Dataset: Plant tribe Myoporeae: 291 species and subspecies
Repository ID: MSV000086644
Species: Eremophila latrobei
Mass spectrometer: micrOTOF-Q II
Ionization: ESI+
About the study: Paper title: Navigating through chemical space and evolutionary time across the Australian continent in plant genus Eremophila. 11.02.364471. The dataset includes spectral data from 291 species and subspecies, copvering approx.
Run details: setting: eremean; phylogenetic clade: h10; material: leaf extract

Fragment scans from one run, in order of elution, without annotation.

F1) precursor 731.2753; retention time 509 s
  Ion m/z       int
===================
 207.0652       999
 208.0703       127
 225.0753       107
 369.1181       165

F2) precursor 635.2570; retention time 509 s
  Ion m/z       int
===================
 207.0649       999
 208.0704       124
 249.1461        59
 369.1141       201
 370.1225        50

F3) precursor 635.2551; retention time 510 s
  Ion m/z       int
===================
 207.0650       999
 208.0679       124
 369.1178       166

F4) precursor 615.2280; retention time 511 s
  Ion m/z       int
===================
  93.0686       163
 119.0859        54
 137.0604        80
 143.0844        88
 207.0660       999
 208.0685       140
 229.1223       655
 230.1256       108
 231.1365        60
 369.1101        70

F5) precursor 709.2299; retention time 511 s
  Ion m/z       int
===================
 137.0617       117
 163.0768        69
 175.0744       279
 199.0760        43
 207.0650       999
 208.0658       114
 311.1290        41
 323.1234       146
 325.1456        48
 369.1189        82

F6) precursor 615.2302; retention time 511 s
  Ion m/z       int
===================
  93.0713       105
 137.0625        86
 143.0846        98
 157.0965        78
 183.1173        97
 207.0651       999
 208.0683       145
 229.1233       774
 230.1254       164
 231.1396        99

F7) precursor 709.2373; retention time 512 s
  Ion m/z       int
===================
 137.0598       129
 163.0743       119
 175.0772       171
 207.0653       999
 208.0706       140
 291.0994        57
 323.1281       162
 324.1331        66
 325.1479        58
 369.1183       110

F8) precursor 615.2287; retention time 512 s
  Ion m/z       int
===================
  93.0705       167
 137.0621       136
 143.0835       100
 157.1003        73
 175.0386        92
 207.0656       999
 208.0683       100
 229.1221       968
 230.1232       187
 369.1164        69

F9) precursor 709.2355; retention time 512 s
  Ion m/z       int
===================
 137.0648       108
 163.0753        91
 175.0731       212
 176.0997        62
 207.0659       999
 208.0680       165
 311.1268        66
 323.1327       101
 325.1447        63
 351.1064        97

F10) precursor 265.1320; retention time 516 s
  Ion m/z       int
===================
  79.0545       251
  83.0497       435
  91.0529       251
 105.0704       367
 107.0859       449
 111.0434       999
 119.0861       328
 131.0856       436
 133.1006       544
 159.1145       376

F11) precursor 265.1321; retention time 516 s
  Ion m/z       int
===================
  67.0545       364
  83.0484       388
  91.0537       376
 105.0698       395
 107.0845       460
 111.0434       999
 131.0846       400
 133.1016       451
 149.0933       326
 159.1150       410

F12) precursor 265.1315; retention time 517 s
  Ion m/z       int
===================
  67.0553       356
  83.0486       474
  95.0495       296
 105.0680       490
 107.0866       393
 111.0437       999
 131.0854       454
 133.1014       543
 159.0802       284
 159.1154       432

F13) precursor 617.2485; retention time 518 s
  Ion m/z       int
===================
 175.0345        82
 207.0652       999
 208.0701       113
 249.1505        76
 369.1132       148

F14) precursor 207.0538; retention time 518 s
  Ion m/z       int
===================
  89.0371        89
  91.0545       999
  92.0589        92
 119.0487       571
 120.0538       103
 132.0220       211
 136.0464        88
 147.0457       308
 149.0255       121
 164.0479       101

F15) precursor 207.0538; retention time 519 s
  Ion m/z       int
===================
  65.0376       111
  91.0543       999
 117.0311       139
 119.0491       586
 132.0209       164
 135.0434       161
 136.0480       108
 147.0452       438
 149.0231       176
 179.0717       148

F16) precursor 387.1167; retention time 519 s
  Ion m/z       int
===================
 119.0472        41
 147.0455        68
 175.0398       292
 207.0653       999
 208.0696       166

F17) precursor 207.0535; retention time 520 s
  Ion m/z       int
===================
  65.0383       117
  89.0414       121
  91.0544       999
 119.0494       608
 132.0209       156
 135.0463       100
 136.0502        93
 147.0448       406
 149.0236       219
 179.0707       104

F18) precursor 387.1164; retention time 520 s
  Ion m/z       int
===================
 147.0415        44
 175.0395       300
 207.0654       999
 208.0698       111

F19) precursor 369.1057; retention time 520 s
  Ion m/z       int
===================
  81.0349        44
  91.0517        43
 119.0471        84
 147.0462       116
 175.0399       558
 207.0651       999
 208.0671       158

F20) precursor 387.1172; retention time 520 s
  Ion m/z       int
===================
 147.0435        44
 175.0392       311
 207.0654       999
 208.0685       132

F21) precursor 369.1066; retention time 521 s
  Ion m/z       int
===================
  81.0333        57
  85.0267        41
 109.0275        46
 119.0514        71
 147.0434       112
 175.0383       473
 207.0657       999
 208.0661        95

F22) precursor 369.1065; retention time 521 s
  Ion m/z       int
===================
  81.0324        60
 119.0489        92
 147.0440       122
 175.0403       517
 176.0427        60
 207.0656       999
 208.0680        86

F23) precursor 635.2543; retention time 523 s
  Ion m/z       int
===================
 207.0649       999
 208.0681       127
 249.1485        84
 369.1199       135

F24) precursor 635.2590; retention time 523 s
  Ion m/z       int
===================
 207.0657       999
 208.0679       145
 247.1386        48
 249.1491       110
 369.1183       150

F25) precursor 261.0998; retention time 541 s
  Ion m/z       int
===================
  97.0271       110
 105.0690       146
 117.0693       202
 118.0761       287
 119.0844       437
 145.0637       160
 146.0728       999
 147.0781       117
 149.0598       169
 164.0824       163

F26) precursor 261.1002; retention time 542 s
  Ion m/z       int
===================
  91.0536       117
 105.0693       138
 117.0693       235
 118.0770       311
 119.0849       516
 131.0496       113
 145.0649       137
 146.0725       999
 149.0596       197
 164.0832       187

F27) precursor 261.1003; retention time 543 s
  Ion m/z       int
===================
 105.0694       108
 117.0698       208
 118.0774       265
 119.0855       458
 131.0489       103
 145.0646       153
 146.0724       999
 147.0773        97
 149.0594       180
 164.0827       181

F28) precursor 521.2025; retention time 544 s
  Ion m/z       int
===================
 164.0831       191
 261.1118       999
 262.1150       157

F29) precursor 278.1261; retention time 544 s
  Ion m/z       int
===================
  97.0271       207
 105.0682       170
 118.0770       265
 119.0852       249
 146.0732       999
 147.0763       196
 149.0586       140
 164.0835       441
 169.1006       148
 197.0940       176

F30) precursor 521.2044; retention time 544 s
  Ion m/z       int
===================
 164.0832       155
 261.1124       999
 262.1150       155

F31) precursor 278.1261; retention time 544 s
  Ion m/z       int
===================
  97.0312       155
 105.0701       269
 118.0782       139
 119.0855       560
 145.0643       204
 146.0730       999
 147.0782       269
 149.0603       145
 164.0843       702
 169.0984       173

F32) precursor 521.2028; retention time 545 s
  Ion m/z       int
===================
 164.0824       177
 261.1117       999
 262.1150       143

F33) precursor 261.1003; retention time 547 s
  Ion m/z       int
===================
 105.0701       143
 117.0695       247
 118.0770       273
 119.0852       554
 131.0487       110
 145.0647       145
 146.0724       999
 147.0773       122
 149.0595       199
 164.0826       179

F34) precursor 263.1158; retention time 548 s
  Ion m/z       int
===================
  97.0284       131
 105.0697       187
 117.0695       246
 118.0772       309
 119.0849       620
 145.0643       156
 146.0723       999
 147.0774       278
 149.0596       194
 164.0823       188

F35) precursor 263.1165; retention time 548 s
  Ion m/z       int
===================
  97.0287       174
 105.0697       276
 117.0695       283
 118.0774       345
 119.0852       671
 145.0654       199
 146.0720       999
 147.0776       388
 149.0595       187
 164.0827       181

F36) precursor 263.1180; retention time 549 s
  Ion m/z       int
===================
  91.0543       182
  97.0288       185
 105.0693       330
 117.0696       259
 118.0765       351
 119.0852       679
 146.0724       999
 147.0777       407
 149.0600       157
 164.0815       144

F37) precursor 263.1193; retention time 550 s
  Ion m/z       int
===================
  91.0548       186
  97.0280       211
 105.0706       296
 117.0691       265
 118.0769       441
 119.0850       753
 145.0652       216
 146.0725       999
 147.0780       424
 149.0598       191

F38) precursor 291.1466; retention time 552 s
  Ion m/z       int
===================
  81.0699       556
  91.0536       343
  93.0689       626
 105.0703       701
 119.0851       927
 123.0436       390
 133.1013       626
 134.1080       999
 143.0856       899
 145.1020       370

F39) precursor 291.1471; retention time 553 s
  Ion m/z       int
===================
  81.0693       515
  91.0550       461
  93.0698       274
 105.0697       658
 119.0852       999
 133.1022       672
 134.1091       781
 143.0851       852
 145.1016       318
 157.0997       279

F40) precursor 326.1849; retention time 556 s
  Ion m/z       int
===================
  81.0699       614
 119.0853       331
 133.1005       696
 134.1077       999
 143.0864       703
 145.1009       331
 165.0884       376
 171.0824       428
 185.1322       451
 231.1366       538

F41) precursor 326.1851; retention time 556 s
  Ion m/z       int
===================
  81.0681       382
 105.0693       316
 119.0849       399
 133.1000       948
 134.1081       999
 143.0863       741
 165.0914       447
 185.1321       282
 189.0905       280
 231.1407       384

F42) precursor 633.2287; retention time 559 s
  Ion m/z       int
===================
  95.0514       248
 207.0660       999
 208.0713       110
 247.1357       196
 248.1348        51
 369.1153       232
 455.2066        47

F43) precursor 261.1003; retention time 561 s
  Ion m/z       int
===================
  91.0549       343
  97.0272       426
 105.0720       446
 117.0689       485
 119.0860       798
 145.0670       255
 146.0730       999
 164.0816       266
 169.0992       474
 197.0970       272

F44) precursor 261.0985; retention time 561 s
  Ion m/z       int
===================
  91.0542       291
  97.0262       381
 105.0703       336
 117.0698       329
 118.0773       305
 119.0843       603
 145.0651       291
 146.0719       999
 149.0594       230
 169.1011       404

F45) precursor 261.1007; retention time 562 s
  Ion m/z       int
===================
  91.0544       439
  97.0291       556
 105.0693       485
 117.0688       544
 118.0772       513
 119.0854       783
 145.0639       419
 146.0715       999
 169.1006       431
 197.0971       329

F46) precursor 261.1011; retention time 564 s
  Ion m/z       int
===================
  91.0540       309
  97.0291       395
 105.0692       373
 117.0705       417
 118.0779       327
 119.0850       434
 145.0650       320
 146.0712       999
 169.1002       460
 197.1000       251

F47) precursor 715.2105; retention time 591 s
  Ion m/z       int
===================
 207.0645       999
 208.0671       127
 231.1395       103
 249.1487       465
 250.1523        87
 369.1207        54
 455.2135       103
 456.1994        52

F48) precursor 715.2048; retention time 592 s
  Ion m/z       int
===================
  83.0496        45
 207.0653       999
 208.0673       147
 225.0762        42
 231.1394        72
 249.1492       453
 250.1528        95
 369.1259        71
 455.2030        84
 455.2312        95

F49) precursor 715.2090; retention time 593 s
  Ion m/z       int
===================
 207.0645       999
 208.0712       145
 231.1368        93
 249.1475       357
 250.1550        50
 369.1304        67
 455.2054        79

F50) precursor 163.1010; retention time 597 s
  Ion m/z       int
===================
  77.0364        42
  79.0539       107
 107.0494       999
 108.0518       107
 135.0827        56

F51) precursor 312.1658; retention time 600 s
  Ion m/z       int
===================
  69.0341       999
 129.0538       163
 149.0942       113
 167.1069       136
 199.1140       124
 217.1242       271
 218.1244       135
 235.1279       221
 245.1166       252
 263.1246       185

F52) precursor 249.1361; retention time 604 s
  Ion m/z       int
===================
  67.0539       359
  79.0556       402
  81.0694       899
  91.0535       571
  93.0706       569
  95.0498       474
 105.0340       999
 105.0710       407
 123.0435       380
 131.0844       386

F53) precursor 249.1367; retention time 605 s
  Ion m/z       int
===================
  79.0537       622
  81.0696       999
  91.0542       415
  93.0704       411
  95.0485       300
 105.0330       720
 105.0687       291
 119.0849       323
 123.0443       315
 143.0862       326

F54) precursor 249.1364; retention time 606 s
  Ion m/z       int
===================
  67.0535       349
  79.0542       592
  81.0697       999
  91.0541       390
  93.0704       429
  95.0493       346
 105.0337       801
 105.0686       367
 119.0855       382
 123.0442       292

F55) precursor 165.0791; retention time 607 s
  Ion m/z       int
===================
  67.0531       190
  77.0385       371
  79.0539       592
  81.0690       382
  91.0549       999
  93.0697       222
 104.0618       387
 105.0696       400
 117.0669       241
 119.0860       877

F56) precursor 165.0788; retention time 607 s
  Ion m/z       int
===================
  67.0549        99
  77.0380       270
  79.0543       373
  81.0684       221
  91.0544       999
 103.0533       193
 104.0622       125
 105.0690       204
 117.0694       200
 119.0854       670

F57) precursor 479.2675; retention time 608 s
  Ion m/z       int
===================
  81.0693        74
  85.0642       194
 119.0854       110
 123.0437        55
 165.0907       999
 166.0956        90
 231.1385       541
 232.1409       118
 249.1488       329
 250.1519        53

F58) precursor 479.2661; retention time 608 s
  Ion m/z       int
===================
  85.0644       170
 119.0856       109
 123.0434        67
 145.1008        52
 165.0908       999
 166.0927       107
 189.0901        68
 231.1374       687
 232.1397       118
 249.1488       259

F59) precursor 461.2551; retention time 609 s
  Ion m/z       int
===================
  81.0684       196
 123.0424       122
 143.0837        68
 145.1021        59
 149.0600        48
 185.1360        74
 189.0916        70
 213.1257        69
 231.1370       999
 232.1414       188

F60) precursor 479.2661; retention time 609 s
  Ion m/z       int
===================
  81.0696        70
  85.0648       155
 119.0856       108
 165.0909       999
 166.0934        96
 185.1303        60
 189.0902       109
 231.1375       797
 232.1422       124
 249.1489       201

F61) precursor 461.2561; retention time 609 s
  Ion m/z       int
===================
  81.0695       152
 123.0435       126
 143.0857        53
 145.1028        42
 149.0577        57
 185.1355        68
 189.0870        53
 231.1382       999
 232.1389       146

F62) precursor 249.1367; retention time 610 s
  Ion m/z       int
===================
  79.0538        57
  81.0696        52
  85.0645       767
  91.0544       165
  93.0698        73
 105.0693        77
 119.0855       999
 120.0886        95
 147.0806       145
 165.0906       155

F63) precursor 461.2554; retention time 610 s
  Ion m/z       int
===================
  81.0698       114
 123.0437       163
 143.0853        65
 145.0993        93
 175.0770        56
 185.1342        78
 231.1382       999
 232.1418       177

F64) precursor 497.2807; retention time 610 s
  Ion m/z       int
===================
  85.0646       158
 119.0850        88
 165.0910       999
 166.0941       100
 231.1385       109
 249.1482       218

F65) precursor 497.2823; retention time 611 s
  Ion m/z       int
===================
  85.0647       156
 119.0854        80
 165.0908       999
 166.0950        99
 231.1382       113
 249.1482       215

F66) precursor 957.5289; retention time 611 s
  Ion m/z       int
===================
 231.1379       233
 395.2283        58
 479.2781       999
 480.2805       288
 481.2815        51

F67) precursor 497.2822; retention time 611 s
  Ion m/z       int
===================
  85.0642       151
 119.0855        88
 165.0908       999
 166.0944        98
 231.1378       110
 249.1482       217

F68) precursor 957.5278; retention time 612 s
  Ion m/z       int
===================
 231.1384       256
 232.1397        47
 395.2219        66
 479.2773       999
 480.2807       318
 481.2831        41

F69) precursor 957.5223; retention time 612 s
  Ion m/z       int
===================
 231.1355       223
 395.2277        49
 479.2765       999
 480.2823       354
 481.2883        49

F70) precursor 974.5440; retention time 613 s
  Ion m/z       int
===================
 479.2782       999
 480.2854       331
 496.3030       526
 497.3107       125

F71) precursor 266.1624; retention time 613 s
  Ion m/z       int
===================
  85.0639       719
  91.0531        89
  93.0693        76
 105.0680       100
 119.0843       999
 120.0886        88
 123.0456        62
 147.0806       168
 148.0863        72
 165.0909       369

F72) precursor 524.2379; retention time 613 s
  Ion m/z       int
===================
  85.0644       999
  86.0682        62
 207.0109       143
 274.0851       117
 283.1046       222
 288.0675        72
 355.0991        64
 383.0856        84
 392.1931        72
 467.1562        82

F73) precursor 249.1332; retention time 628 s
  Ion m/z       int
===================
  81.0684        72
  85.0642       720
  91.0542       175
  93.0700        79
 105.0696        92
 117.0696        54
 119.0861       999
 120.0886        94
 147.0813       148
 165.0908       169

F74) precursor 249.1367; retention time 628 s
  Ion m/z       int
===================
  79.0548        64
  81.0700        72
  85.0641       757
  91.0547       159
  93.0709        94
 105.0693        89
 119.0849       999
 120.0893        85
 147.0814       118
 165.0899       156

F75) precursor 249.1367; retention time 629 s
  Ion m/z       int
===================
  79.0532        70
  81.0691        85
  85.0646       788
  91.0540       176
  93.0698        85
 105.0349        76
 119.0851       999
 120.0893        81
 147.0792       168
 165.0910       192

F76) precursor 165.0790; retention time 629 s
  Ion m/z       int
===================
  67.0551       157
  77.0376       164
  79.0540       305
  81.0709       202
  91.0546       999
  93.0691       183
 104.0622       291
 105.0706       246
 117.0691       188
 119.0842       591

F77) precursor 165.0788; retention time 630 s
  Ion m/z       int
===================
  67.0543       164
  77.0396       254
  79.0530       338
  81.0700       141
  91.0556       999
 103.0531       143
 104.0640       176
 105.0687       189
 119.0848       557
 120.0872       116

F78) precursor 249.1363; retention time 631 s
  Ion m/z       int
===================
  67.0532        63
  79.0550        66
  83.0494        65
  85.0645       844
  91.0542       200
 105.0695       115
 119.0853       999
 120.0890        83
 147.0809       153
 165.0906       162

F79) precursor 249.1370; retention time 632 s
  Ion m/z       int
===================
  79.0536        69
  81.0691        72
  85.0649       838
  91.0545       208
  93.0696        83
 105.0336        65
 105.0697        75
 119.0857       999
 147.0810       149
 165.0900       237

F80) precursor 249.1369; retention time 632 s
  Ion m/z       int
===================
  67.0542        73
  79.0546        60
  85.0647       754
  91.0539       178
  93.0704        85
 105.0693        92
 119.0855       999
 120.0877        94
 147.0805       150
 165.0901       184

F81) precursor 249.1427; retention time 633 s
  Ion m/z       int
===================
  79.0536        81
  81.0692       102
  85.0648       917
  91.0545       190
  93.0709        83
 105.0699        97
 119.0858       999
 120.0873       104
 147.0796       178
 165.0896       220

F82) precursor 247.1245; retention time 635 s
  Ion m/z       int
===================
  67.0531        68
  79.0540        50
  83.0506        72
  85.0647       721
  91.0540       192
  93.0689       108
 105.0677       102
 119.0850       999
 147.0795       194
 165.0927       115

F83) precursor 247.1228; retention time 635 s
  Ion m/z       int
===================
  67.0554       109
  79.0537        91
  83.0479       193
  85.0651       787
  91.0541       240
  93.0711        91
 105.0695       112
 119.0856       999
 147.0805       227
 165.0903       174

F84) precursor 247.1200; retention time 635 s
  Ion m/z       int
===================
  79.0548       136
  83.0486       207
  85.0652       671
  91.0544       280
  93.0709        99
 105.0687        99
 117.0695        98
 119.0863       999
 147.0815       239
 165.0880       240

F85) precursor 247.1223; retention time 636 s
  Ion m/z       int
===================
  79.0526       180
  81.0683       124
  83.0499       423
  85.0648       883
  91.0555       221
  93.0676       156
 105.0676       160
 119.0849       999
 147.0771       202
 165.0913       298

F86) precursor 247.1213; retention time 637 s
  Ion m/z       int
===================
  81.0725        83
  83.0487       495
  85.0632       999
  91.0533       306
  93.0703       101
 105.0374       159
 117.0704        82
 119.0857       983
 147.0923       133
 165.0887       219

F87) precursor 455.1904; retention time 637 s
  Ion m/z       int
===================
 105.0635        44
 175.0386       217
 207.0661       999
 208.0709       139
 259.1999        59

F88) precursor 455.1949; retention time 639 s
  Ion m/z       int
===================
 147.0423        41
 175.0386       246
 207.0649       999
 208.0699       132

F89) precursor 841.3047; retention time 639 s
  Ion m/z       int
===================
 158.1092        46
 207.0643       999
 208.0676       107
 231.1407       102
 277.0762        47
 455.2031       622
 456.2104       125
 823.3792        42

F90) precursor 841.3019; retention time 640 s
  Ion m/z       int
===================
 207.0641       999
 208.0700        68
 369.1038        46
 421.0991        53
 455.2045       973
 455.3467        64
 456.2099       236
 633.3047        58

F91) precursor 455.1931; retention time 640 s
  Ion m/z       int
===================
 119.0488        41
 147.0402        45
 175.0377       215
 207.0656       999
 208.0714       108

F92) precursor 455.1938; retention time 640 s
  Ion m/z       int
===================
 175.0400       275
 207.0663       999
 208.0658       163

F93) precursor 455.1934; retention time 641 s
  Ion m/z       int
===================
 175.0409       122
 176.0414        47
 207.0647       999
 208.0667       113

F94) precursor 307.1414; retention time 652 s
  Ion m/z       int
===================
  79.0535        94
  83.0493       767
 119.0899        97
 135.0841        95
 145.1009        92
 149.0950       999
 150.1054       103
 187.1121        99
 201.1225        93
 247.1381       214

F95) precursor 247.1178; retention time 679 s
  Ion m/z       int
===================
  83.0491       999
  85.0640        66
  91.0520        62
 105.0743        61
 109.0690        70
 119.0863       105
 169.1018       152
 171.0786       131
 183.1241        62
 211.1072       109

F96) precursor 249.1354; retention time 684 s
  Ion m/z       int
===================
  81.0676        88
  83.0486       999
  84.0519       122
  85.0630        86
  91.0534        87
  92.0560        52
  95.0840        44
 107.0853        45
 119.0842       136
 121.0611        58

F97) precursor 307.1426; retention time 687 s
  Ion m/z       int
===================
  79.0518        74
  83.0495       543
  93.0728        73
 105.0731        68
 107.0860        64
 147.0808       113
 149.0949       999
 150.1009       107
 159.1119        82
 247.1260        98

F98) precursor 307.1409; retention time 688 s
  Ion m/z       int
===================
  83.0483       854
 117.0688        76
 119.0861       118
 121.0637        70
 131.0851       108
 135.0786        89
 147.0818       122
 149.0954       999
 150.1014        91
 247.1286       107

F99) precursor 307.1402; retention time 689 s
  Ion m/z       int
===================
  83.0484       912
  84.0527        72
  91.0546        81
 105.0718       130
 107.0852        73
 119.0865        74
 135.0819       115
 149.0941       999
 150.0990       156
 247.1296       220

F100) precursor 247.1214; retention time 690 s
  Ion m/z       int
===================
  77.0391        60
  79.0519        59
  83.0487       999
  84.0558        69
  91.0550       130
  93.0716        69
 105.0725        93
 109.0646        72
 119.0820        96
 149.0961       200
